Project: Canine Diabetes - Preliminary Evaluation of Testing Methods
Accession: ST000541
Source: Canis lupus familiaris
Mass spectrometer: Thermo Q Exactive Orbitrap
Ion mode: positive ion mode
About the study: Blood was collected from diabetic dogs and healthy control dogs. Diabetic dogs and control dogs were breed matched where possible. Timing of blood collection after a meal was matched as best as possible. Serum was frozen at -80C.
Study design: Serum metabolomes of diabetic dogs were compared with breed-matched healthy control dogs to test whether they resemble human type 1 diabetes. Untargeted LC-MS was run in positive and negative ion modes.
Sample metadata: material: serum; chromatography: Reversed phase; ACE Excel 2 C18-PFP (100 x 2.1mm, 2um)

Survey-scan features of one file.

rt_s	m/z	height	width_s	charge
1018	81.5203	2.9e5	3	-
1018	111.0512	2.7e5	3	-
1018	248.1698	2.0e5	44	-
1018	89.5065	5.8e5	3	-
1018	108.0807	1.8e5	18	-
1018	828.5492	5.7e5	13	-
1019	123.0914	3.2e5	47	-
1019	432.2489	2.2e5	10	-
1019	768.5950	1.9e5	14	-
1019	143.9583	2.8e5	204	-
1019	84.0575	1.8e5	3	-
1019	805.5540	2.8e5	11	-
1019	111.0509	2.3e5	2	-
1020	759.5706	1.0e6	39	-
1020	802.5336	5.2e5	9	1
1020	785.5852	4.9e5	159	1
1020	829.5526	3.1e5	11	-
1020	152.0463	1.8e5	17	-
1020	70.9909	2.0e5	1	-
1020	89.5065	4.5e5	2	-
1020	91.0084	3.2e5	2	-
1020	89.0080	2.6e5	1	-
1020	431.7470	4.3e5	9	-
1020	418.7390	4.2e5	8	2
1020	432.7486	2.1e5	14	-
1021	100.0391	1.1e6	3	1
1021	74.0600	7.1e5	13	1
1021	169.0842	1.9e5	3	-
1021	154.0972	3.8e5	4	1
1021	181.1077	2.5e5	3	-
1021	147.0663	2.0e5	6	-
1021	82.0481	6.1e5	1	-
1021	200.0924	3.5e5	4	-
1022	123.0552	9.4e5	4	-
1022	139.0738	2.6e5	4	-
1022	119.0814	2.2e5	18	-
1022	84.0636	1.1e6	36	-
1022	100.0629	7.7e5	4	-
1022	72.0444	5.4e5	4	-
1022	80.0495	1.9e5	5	-
1022	141.0657	1.7e5	5	-
1022	148.0866	1.0e6	5	-
1022	136.0866	1.0e6	4	-
1022	97.0759	9.2e5	5	1
1022	165.0771	2.1e5	5	-
1022	135.0666	1.8e5	3	-
1022	84.0443	3.7e5	6	-
1023	149.0942	1.3e6	7	-
1023	166.0971	1.1e6	5	-
1023	151.0736	1.1e6	5	-
1023	110.0472	9.2e5	5	-
1023	206.1155	7.9e5	5	1
1023	110.0711	7.9e5	7	-
1023	165.0892	6.8e5	4	-
1023	152.0816	5.3e5	6	-
1023	215.1159	4.0e5	5	-
1023	136.0503	3.4e5	5	-
1023	194.1157	3.3e5	4	1
1023	159.0661	2.9e5	6	-
1023	166.0852	2.7e5	6	-
1023	191.0920	2.6e5	5	-
1023	109.0395	2.2e5	5	-
1023	161.0942	1.7e5	3	-
1023	108.0558	5.4e5	7	-
1023	138.1022	4.7e5	5	1
1023	109.0631	4.3e5	6	-
1023	162.0901	3.1e5	4	-
1023	100.0522	2.2e5	4	-
1023	150.0899	2.0e5	5	-
1023	97.0633	1.8e5	7	-
1023	220.1185	7.5e5	6	-
1023	229.1314	6.4e5	5	1
1023	189.1132	3.6e5	6	-
1024	164.1003	2.1e5	8	-
1024	73.0522	3.1e5	2	-
1024	115.0499	2.6e5	7	-
1024	82.0417	2.0e5	2	-
1024	111.0790	1.1e6	6	-
1025	111.0551	8.8e5	8	-
1025	137.0817	6.0e5	9	-
1025	188.1050	5.9e5	6	-
1025	153.1269	4.8e5	8	1
1026	137.0942	2.4e5	9	-
1026	106.0524	1.9e5	6	-
1026	243.1344	7.0e5	7	1
1026	148.0743	2.4e5	7	-
1027	97.0395	1.9e5	12	-
1027	166.0607	2.4e5	6	-
1027	190.1081	5.4e5	6	1
1027	124.0762	4.2e5	7	-
1028	83.0560	2.1e5	4	-
1029	134.0710	1.1e6	11	-
1029	122.0587	3.7e5	9	-
1029	108.0555	3.6e5	4	-
1029	150.0658	2.3e5	6	-
1030	79.0290	1.4e6	9	1
1030	95.0557	5.8e5	7	-
1030	150.0788	3.7e5	9	-
1030	136.0759	3.5e5	8	-
1031	162.0786	3.4e5	7	-
1038	84.0639	1.7e5	3	-
1038	110.0711	1.0e6	3	1
1038	84.0681	6.5e5	3	1
1038	152.0815	2.6e5	4	-
1038	117.0544	2.5e5	3	1
1040	86.0235	1.9e5	2	-
1043	86.0235	2.9e5	2	-
1047	86.0235	3.1e5	7	-
